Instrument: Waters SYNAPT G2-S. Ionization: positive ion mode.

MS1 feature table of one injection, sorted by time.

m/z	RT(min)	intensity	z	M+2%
894.418	28.85	5.4e2	-	-
1188.730	28.87	7.6e2	-	-
812.336	28.87	4.7e2	-	-
1104.527	28.87	6.0e2	-	-
579.425	28.89	4.5e2	2	-
1070.311	28.89	4.2e2	-	-
947.378	28.90	6.5e2	-	-
511.363	28.90	9.6e2	-	-
929.456	28.90	4.3e2	1	-
851.369	28.91	1.0e3	-	-
755.326	28.91	4.9e2	-	-
435.149	28.92	5.2e2	-	-
774.287	28.92	5.1e2	-	-
1028.455	28.93	8.2e2	-	-
494.351	28.93	5.5e2	-	-
732.357	28.93	4.4e2	-	-
70.542	28.95	9.0e2	-	-
70.502	28.95	7.1e2	-	-
775.302	28.96	6.0e2	-	-
557.410	28.96	4.6e2	-	-
70.457	28.96	1.0e3	-	-
70.406	28.96	8.6e2	-	-
951.379	28.96	8.4e2	-	-
71.397	28.96	6.7e2	-	-
70.587	28.96	5.5e2	-	-
887.320	28.96	5.5e2	-	-
70.656	28.96	5.2e2	-	-
872.297	28.96	4.6e2	-	-
988.418	28.97	9.3e2	-	-
70.290	28.97	9.2e2	-	-
70.526	28.97	8.8e2	-	-
212.237	28.97	7.3e2	-	-
71.441	28.97	7.0e2	-	-
1075.623	28.97	6.4e2	-	-
70.272	28.97	6.0e2	-	-
70.532	28.97	5.7e2	-	-
97.101	28.97	5.5e2	-	-
1106.349	28.97	5.5e2	-	-
70.464	28.97	1.0e3	-	-
70.477	28.97	9.2e2	-	-
